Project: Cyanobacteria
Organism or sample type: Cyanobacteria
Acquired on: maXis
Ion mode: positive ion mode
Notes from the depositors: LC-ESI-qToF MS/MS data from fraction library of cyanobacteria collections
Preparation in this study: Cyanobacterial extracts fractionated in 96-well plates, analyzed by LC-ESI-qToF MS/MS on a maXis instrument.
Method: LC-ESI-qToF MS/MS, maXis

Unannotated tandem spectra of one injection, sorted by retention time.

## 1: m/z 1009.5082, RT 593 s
226.9518,4
536.2039,100
537.2064,35
538.2019,52
539.2058,19
540.2023,6

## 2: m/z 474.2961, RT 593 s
105.0691,24
156.1396,100
157.1434,21
172.1124,67
180.0908,20
203.9786,22
205.0772,25
214.0767,22
268.0396,21
268.9671,35
270.9787,22
288.0364,21
304.1364,27
307.1459,20
370.2177,78
370.2792,24
389.1911,19
394.2683,20
397.2772,22
472.1009,24
472.2998,41
472.4843,35

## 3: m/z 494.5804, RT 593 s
158.9623,22
220.9359,20
226.8677,23
226.9503,100
239.1424,22
240.2670,21
268.3004,21
270.3141,24
283.2033,27
298.9906,23
318.8167,21
362.9263,30
363.1489,24
399.8080,24
452.4832,39
463.2910,22
463.7837,28
477.4693,23
491.3009,30
492.2823,25
492.3300,22
492.5570,26

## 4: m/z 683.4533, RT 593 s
175.1550,49
175.9510,52
226.9517,100
228.0984,58
256.9518,45
272.9722,62
283.2703,76
286.9262,50
321.8621,57
328.9486,57
362.9480,56
372.1542,48
385.2437,46
389.3089,55
393.8179,45
496.2671,48
526.2644,52
605.4294,49
613.3263,69
617.4265,48
620.4020,48
661.9348,50

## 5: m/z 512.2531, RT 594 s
134.1042,9
208.9658,9
226.9527,22
243.9410,9
253.8797,9
291.7639,8
306.8981,9
325.0587,8
327.1898,12
407.1758,9
441.7698,11
442.3179,9
442.8664,8
443.1889,8
454.2760,9
492.5858,9
508.4668,8
508.5793,11
509.5867,100
509.6555,15
510.3438,12
510.5775,38

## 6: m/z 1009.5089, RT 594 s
172.1147,4
226.9499,7
265.9631,4
536.2021,100
537.2061,50
538.2031,50
539.2046,13
540.2003,6
1009.4972,5

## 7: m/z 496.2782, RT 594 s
149.1378,6
153.0517,4
191.9951,4
211.1521,5
217.0868,6
226.9496,28
228.9590,5
229.7486,6
237.0514,5
242.2861,8
294.9509,5
351.2864,5
362.9271,18
403.3537,5
430.9141,9
431.1720,4
436.2823,6
437.7051,5
463.2700,6
478.5226,5
493.8322,9
494.5653,100

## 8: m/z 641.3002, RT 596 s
133.0852,10
145.8099,8
158.9617,9
174.9392,10
188.1021,9
200.9503,10
226.9550,18
284.2762,9
309.1969,13
403.1938,10
438.0298,9
461.8874,9
474.3091,9
488.3370,9
495.3058,10
553.2878,9
570.3220,9
599.3585,11
630.1462,10
638.6323,10
639.4071,100
639.6367,8

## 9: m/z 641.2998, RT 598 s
199.0896,12
256.0724,13
309.8728,13
318.0678,12
362.9377,12
404.9061,13
434.8454,11
447.8978,13
452.1366,11
507.1350,11
535.2834,13
548.7986,12
570.3825,15
574.0195,11
576.3773,11
579.1230,11
601.3091,15
606.4099,14
608.8627,11
638.4817,14
639.3233,14
639.4054,100

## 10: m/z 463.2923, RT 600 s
135.0832,68
226.9524,100
286.8289,54
337.1607,49
371.1956,84
385.3654,54
393.1830,54
393.2209,81
397.7461,54
399.2398,70
404.2698,54
424.2620,69
425.2545,55
448.2816,68
460.2853,73
461.2936,76
461.3661,66
461.4217,47

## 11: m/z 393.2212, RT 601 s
149.0235,55
167.0416,66
181.1501,54
243.9365,58
354.9849,63
390.2246,53
390.2622,100
391.0349,92

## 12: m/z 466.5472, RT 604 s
127.0371,23
129.9857,34
213.9259,29
218.0968,21
226.9504,23
265.9607,43
283.1723,31
293.1696,23
329.2451,26
329.9207,31
350.1982,23
366.3687,23
396.1203,26
422.1738,24
423.2499,23
433.2533,29
433.3279,24
463.2890,51
463.7826,100
464.3044,59
464.4703,24

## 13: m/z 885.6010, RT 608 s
158.9638,9
203.0674,6
216.9227,6
226.9470,13
255.9450,7
281.2177,6
352.8922,7
362.9361,8
385.2320,6
413.2638,59
414.2683,10
415.2723,7
479.8775,7
494.5630,59
495.3008,100
495.5706,32
496.3006,59
496.5486,6
497.3006,11
563.8375,7
815.5022,12
818.2977,7

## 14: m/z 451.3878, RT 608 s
171.0028,5
184.8978,8
185.8869,6
189.0176,5
209.1615,5
245.9424,6
256.2635,6
260.8877,5
273.0284,7
301.1386,6
385.2324,7
386.2995,5
387.2114,5
413.1327,5
413.2674,100
413.7923,5
414.2746,13
448.2891,5
448.7786,7
449.1955,5
449.2911,5
449.3311,5

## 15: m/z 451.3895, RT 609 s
189.0174,13
200.9515,10
228.2336,16
245.1127,12
270.2598,14
350.7417,13
375.0700,11
384.2093,13
394.8138,15
402.8419,11
413.2638,100
414.2613,25
446.1513,12
448.2640,11
448.7571,10
449.1324,13
449.1910,19
449.2674,12
449.4887,12

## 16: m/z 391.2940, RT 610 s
149.0224,100
150.0260,37
158.9774,29
167.0340,50
252.8746,22
253.8668,20
267.2680,24
279.1514,24
320.8611,13
331.1685,26
346.7873,18
356.4373,21
375.3784,21
389.0773,20
389.1838,45
389.3537,17

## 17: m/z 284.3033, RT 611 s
97.0955,49
122.1260,69
153.0246,71
156.0129,48
172.9967,69
176.8580,55
187.0200,53
215.8833,55
218.9144,58
221.0633,89
234.8961,51
239.1518,49
240.2394,60
241.0637,55
242.0689,49
243.8868,49
261.8894,58
261.9204,64
264.8887,55
266.2862,100
282.2712,60

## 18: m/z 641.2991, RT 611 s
158.9631,15
192.1440,14
226.9537,25
232.9845,18
246.0890,13
255.2322,13
315.1780,14
317.2691,14
352.9032,17
369.0971,16
376.8027,13
492.7888,16
515.0486,15
547.3307,13
573.2804,13
575.7799,15
610.4052,14
625.0060,18
628.8977,17
639.2529,21
639.4075,100
639.6937,14

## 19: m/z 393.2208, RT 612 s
140.9938,59
149.0193,66
150.0214,61
173.1304,66
226.9490,64
291.0948,59
297.0225,100
301.1007,70
317.0323,59
327.2368,76
330.1232,88
346.7878,68
391.0903,64

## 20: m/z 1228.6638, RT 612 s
624.2952,6
625.3057,100
626.3096,58
627.3173,13
628.3130,4

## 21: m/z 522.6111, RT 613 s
108.0834,36
158.9625,38
184.8871,54
187.0963,36
254.8797,38
263.1137,37
270.3168,100
271.3179,32
315.9242,32
320.8621,73
332.9096,37
336.9377,51
384.2020,33
415.0281,34
437.3182,60
455.3033,38
490.3095,32
500.2747,45
506.5840,33
519.3322,34
520.5370,40
520.5829,73

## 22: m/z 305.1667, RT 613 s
247.1112,50
265.8550,46
283.8705,49
303.1063,100

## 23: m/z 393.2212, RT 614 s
105.0695,94
109.1017,62
136.0773,45
149.0235,52
151.0322,48
152.0317,43
156.9890,72
158.9650,52
197.9781,55
210.0663,48
217.1016,42
230.1652,55
249.1771,42
300.1035,100
321.1739,52
323.0526,48
330.1231,43
330.1485,60
339.2944,51
350.3286,53
391.1834,47
391.2910,50

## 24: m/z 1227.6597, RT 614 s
226.9535,11
315.1570,5
336.9268,6
378.9152,6
430.9247,6
441.2891,6
476.9178,6
583.8790,8
624.3034,9
624.3748,6
625.2155,7
625.3059,100
626.3151,22
627.3159,11
630.4063,6
674.8239,6
796.7911,5
923.7603,6
1182.1500,5
1195.7369,6
1201.8557,5
1225.7483,6

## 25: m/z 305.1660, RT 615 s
149.0235,33
158.9624,33
217.8910,31
238.9057,46
303.0998,100
303.1346,27
303.1707,40

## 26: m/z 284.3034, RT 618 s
97.0975,77
156.9914,70
163.0761,61
219.0941,68
220.0407,63
239.1532,100
245.8800,63
259.7863,67
266.2866,96

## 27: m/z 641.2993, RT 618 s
133.0852,7
167.0313,7
185.0764,7
221.1432,9
226.9537,15
232.0833,8
243.1229,8
265.9522,9
283.2633,9
299.0493,7
304.8937,8
331.9189,8
371.8244,7
401.9480,7
439.8144,7
490.0889,8
611.3203,8
615.3544,9
620.4521,7
639.2782,8
639.4086,100
639.4950,9

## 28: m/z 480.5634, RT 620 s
200.9572,51
242.2837,84
248.2072,65
256.2857,57
270.3227,60
289.8159,51
315.2204,51
359.1328,47
403.3177,52
409.2867,49
411.7394,78
413.2535,58
419.0146,52
426.1534,69
441.2953,100
458.2889,78
459.3162,51
461.2931,62
475.1937,69
477.2419,79
478.2875,68
478.7706,56

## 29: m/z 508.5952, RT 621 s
108.0771,55
188.0993,62
226.9428,59
243.1198,96
251.2073,63
257.3031,55
265.9627,57
270.3189,100
281.1375,61
285.8117,57
294.9406,76
306.8871,55
308.8855,61
343.1099,58
375.8801,57
422.2472,55
439.1478,63
453.7883,55
479.2498,57
492.5352,91
506.5255,77
506.5634,65

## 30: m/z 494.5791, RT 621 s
141.1331,30
158.9634,40
171.0600,19
220.9391,20
226.9531,100
227.2877,23
242.2810,19
253.8733,19
270.3091,21
295.0876,17
362.9272,26
403.3257,23
409.1466,17
433.2365,19
441.2512,23
455.3157,19
457.1308,20
486.2854,19
489.7982,20
491.2483,18
491.2897,18
492.5462,29

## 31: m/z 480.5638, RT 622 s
86.0511,44
151.1252,54
156.0802,61
167.0289,44
212.2439,50
228.2730,59
229.2663,50
242.2890,60
246.0736,48
256.2986,66
271.0819,45
274.8665,49
350.1573,52
420.2052,56
441.2985,100
442.3306,55
443.2436,59
446.2906,46
477.1655,55
478.2809,63
478.3748,52
478.8407,45

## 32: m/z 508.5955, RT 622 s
139.0721,37
156.0752,43
158.0205,39
158.9650,43
217.0869,37
226.9789,45
243.1199,41
250.8795,38
285.3410,37
294.7972,38
306.8925,100
316.7989,35
339.1038,37
377.1662,35
381.1498,40
385.1974,40
438.2342,37
442.2884,35
489.8028,41
491.5457,45
505.5364,40
506.5582,81

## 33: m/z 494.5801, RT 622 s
184.8871,26
211.0886,23
221.1137,26
226.9510,100
231.0870,25
239.2473,24
294.9373,38
329.1439,29
362.9377,24
408.1925,21
427.0538,21
448.2477,30
463.2787,29
463.7988,36
467.4043,35
470.9347,24
471.7988,31
491.3632,26
492.1532,24
492.3046,32
492.4181,23
492.5472,61

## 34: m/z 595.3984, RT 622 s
133.0049,42
158.9700,60
182.8927,34
184.8979,100
212.2062,39
216.0940,37
241.0638,33
257.2489,34
293.9436,43
306.9023,41
320.8751,35
362.9181,38
388.8549,40
394.8776,46
456.8503,61
457.8389,43
469.2346,37
525.2893,62
584.3743,38
592.2375,34
592.3876,37
593.2986,39

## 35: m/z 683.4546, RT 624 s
122.9919,63
130.9996,63
158.9584,56
226.9484,91
265.9587,64
269.8676,60
280.1641,51
283.2538,61
286.9636,49
294.9338,48
317.1243,68
403.2624,49
439.2094,53
459.7899,53
463.2101,57
521.6367,79
531.2346,48
613.3513,59
619.3423,49
619.8327,57
679.4832,100
681.4174,77

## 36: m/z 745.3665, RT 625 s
128.9619,39
135.0091,39
203.0617,35
226.9528,100
230.1288,47
261.1448,36
268.9561,34
294.9406,49
298.9185,43
392.9419,35
401.9359,37
430.1725,39
430.9136,35
431.1654,56
437.2804,37
443.2726,41
469.9183,46
476.9218,36
520.1967,37
535.2148,40
546.7722,51
609.8171,42

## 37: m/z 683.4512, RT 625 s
147.9952,32
226.9522,100
275.1633,34
285.8992,34
294.9338,31
341.2104,34
346.7987,36
361.0172,31
387.1173,42
437.2471,37
459.1584,34
463.8741,34
484.8514,32
498.8910,37
511.2123,35
597.3167,35
602.0661,36
624.2898,36
634.4196,35
664.4772,32
681.3563,31
681.3924,54

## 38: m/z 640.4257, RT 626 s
122.1018,43
142.0615,31
158.9675,31
173.1303,27
245.1534,41
252.8755,34
261.1127,39
279.1158,29
284.2651,79
369.2425,38
405.2544,28
423.2702,31
494.5665,32
541.3088,31
542.9445,34
569.3113,100
570.3350,32
600.3187,31
611.9059,31
637.3002,27
637.4490,31
638.4832,40

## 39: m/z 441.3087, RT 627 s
169.2015,33
171.0549,31
186.0851,25
187.0583,25
203.1302,32
226.9508,33
301.1698,30
304.1022,23
306.8975,40
307.8932,22
315.1217,23
315.1719,35
362.9333,27
371.8213,25
389.1721,22
399.1841,30
413.8775,30
438.2427,21
438.3634,24
438.7844,21
439.2368,58
439.2785,100

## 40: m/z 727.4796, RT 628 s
51.0499,40
200.9510,34
226.9484,100
239.9960,44
252.8769,87
253.8799,32
254.8956,30
308.8858,30
315.1889,43
320.8630,35
338.2468,34
433.0587,38
456.8473,64
461.0498,33
520.6465,30
593.9291,38
634.8902,32
657.3611,35
685.4622,33
723.5344,41
724.7018,41
725.3894,43

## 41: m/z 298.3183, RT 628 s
133.0921,44
165.0108,37
184.8874,100
201.0840,31
216.9814,35
229.9630,39
252.8788,38
257.2408,36
258.2810,36

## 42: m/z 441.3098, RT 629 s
165.0825,37
171.0628,44
208.0981,48
217.1027,40
235.1649,38
249.9947,37
258.9756,45
275.1096,75
307.9108,45
317.1600,68
331.3901,62
351.7159,41
362.3309,40
366.0981,42
367.2189,40
375.9268,45
376.2510,64
438.2336,100
438.3053,50
439.2378,76
439.2834,98
439.3198,60

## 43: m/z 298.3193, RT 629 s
95.0881,100
100.0753,62
113.0701,91
131.0043,71
155.1443,73
179.1443,79
199.9741,84
215.0394,80
228.9472,75
258.2777,64
296.1863,100

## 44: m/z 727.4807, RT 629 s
158.9662,52
185.1118,36
215.0248,37
226.9544,42
252.8739,49
255.9421,39
260.8879,33
287.1447,42
311.1925,35
322.8811,35
327.2298,37
336.8429,35
341.2108,35
454.8408,33
515.4016,33
573.7196,35
685.4383,100
686.4398,45
698.4623,36
701.5109,37
725.4305,33
725.8008,35

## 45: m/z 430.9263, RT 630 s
137.1146,6
158.9634,27
180.9279,6
217.1074,5
221.1462,8
224.0203,5
226.9509,100
227.9558,9
228.9560,5
294.9509,5
320.8670,5
362.9301,6
365.1126,6
397.2300,6
397.3530,5
415.2615,8
416.2654,6
428.2813,9
428.7273,6
429.1677,11
429.2875,9
429.3173,21

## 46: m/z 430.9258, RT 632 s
158.9642,22
166.0941,4
226.9518,100
227.9580,4
294.9417,7
415.2496,8
428.2803,8
429.2853,12
429.3161,26
430.9201,4

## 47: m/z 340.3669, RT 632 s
133.0945,64
135.0047,100
203.0733,59
221.1465,40
240.2336,59
242.1064,46
248.9574,41
268.7966,45
271.0789,47
283.2072,49
325.3282,41
338.7047,44

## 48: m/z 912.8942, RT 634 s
158.9663,7
226.9516,29
265.9671,7
283.2676,9
294.9313,7
321.8665,8
362.9302,7
425.1605,8
469.9142,7
492.3986,13
493.4084,7
494.5658,100
494.7487,7
495.5693,66
496.5684,15
508.5782,7
605.1713,7
608.8781,7
611.4590,7
684.7401,8
777.2183,8
848.4536,7

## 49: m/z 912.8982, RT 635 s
158.9663,5
220.1825,4
226.9535,7
311.1773,4
331.2630,4
362.9286,4
420.8825,5
430.9068,16
462.1014,5
467.7657,5
494.4869,5
494.5648,100
495.5656,45
496.5736,23
497.5718,4
523.5201,4
524.8303,4
566.8707,5
619.4166,4
637.8832,5
909.6442,5

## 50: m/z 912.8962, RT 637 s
226.9525,16
276.7967,4
430.9202,4
441.2976,6
494.5648,100
495.5662,44
496.5662,7
498.8911,5

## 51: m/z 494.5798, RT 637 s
134.9978,19
226.9491,100
242.2822,25
243.2941,18
270.3136,67
274.8029,20
278.0567,17
282.0031,17
340.1569,24
362.9249,43
366.1598,18
374.7243,18
376.3904,18
386.3706,18
394.3366,22
427.3260,17
455.3125,17
457.1275,23
491.2758,22
492.3044,18
492.4013,25
492.5497,33

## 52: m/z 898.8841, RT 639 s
172.1161,9
226.9487,21
248.2171,8
281.9396,7
287.9696,9
291.0205,11
356.1904,7
371.8828,7
429.1957,9
430.9064,7
441.3017,8
447.9030,10
480.5479,100
481.5550,29
482.5481,12
485.3596,18
490.9185,7
537.2107,7
562.8419,8
628.8542,8
727.4699,7
762.7834,9

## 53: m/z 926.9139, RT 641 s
226.9529,32
265.9674,14
328.0297,10
362.9210,13
413.0080,9
417.8511,10
430.9166,11
441.2974,52
442.2958,13
506.5714,14
508.0774,9
508.5806,100
509.5004,9
509.5787,33
509.8329,10
510.2882,9
551.3479,9
660.7799,9
678.9743,10
921.9965,22
923.0105,29
924.0189,10

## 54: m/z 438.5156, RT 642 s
175.8889,65
185.8900,75
216.2642,72
218.0884,65
226.9464,75
233.0398,74
285.1736,68
303.1214,79
309.8980,84
315.1577,74
331.2679,72
368.0513,95
379.2221,74
386.0110,100
386.1088,100
392.2726,67
398.1954,74
406.3259,67
423.3941,93
427.4208,74
435.2116,79
436.4455,91

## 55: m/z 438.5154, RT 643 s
123.1180,51
158.9603,50
194.0138,50
215.2586,93
219.1123,50
242.2802,57
259.1073,50
263.0980,51
274.2734,65
299.9765,68
300.9685,76
315.1600,100
347.1703,62
358.1651,68
367.2117,67
401.2829,57
407.3534,51
410.1336,52
411.2548,60
428.2728,55
432.8482,56
435.2101,51

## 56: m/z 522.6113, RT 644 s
108.0857,22
111.0309,21
158.0130,21
184.8891,100
216.9257,21
242.2849,21
252.8723,37
270.3183,52
283.1703,21
320.8621,50
388.8493,42
441.2957,47
442.2950,27
457.8505,27
478.3096,30
485.2857,27
486.3560,23
492.3123,22
502.3467,21
519.5640,39
520.3220,30
520.5828,85

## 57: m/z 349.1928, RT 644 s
129.9835,100
173.0885,61
240.7797,43
251.1570,62
265.2097,53
331.1255,41
346.2618,40
346.3174,38
347.1738,45
347.2179,45
347.3180,49

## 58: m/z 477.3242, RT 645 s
108.0813,60
122.0953,54
146.0697,53
177.1097,69
184.8844,51
228.2851,55
242.2922,47
263.1654,56
270.9772,96
283.8874,56
337.1427,51
337.9834,78
393.1948,49
410.3103,54
421.2299,63
434.9617,47
441.2986,100
459.2697,53
474.3575,51
474.4265,60
475.1005,50
475.2870,86

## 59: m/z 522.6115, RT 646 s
108.0786,21
186.1284,28
209.0349,22
217.0751,22
252.8756,30
270.3121,100
271.3147,24
282.9993,21
315.6658,22
320.8564,24
388.8487,24
417.3583,21
441.2962,78
442.3022,50
455.3206,41
458.7705,21
464.5173,20
489.3007,28
519.3294,25
519.5663,22
520.5780,77
520.8279,44

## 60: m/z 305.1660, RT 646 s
87.8772,26
122.0161,28
126.0967,34
129.9834,26
198.9957,23
212.2322,25
219.1383,27
225.9815,26
236.9932,25
245.1004,25
258.8857,23
260.8812,21
290.8909,37
303.1039,100
303.1430,62
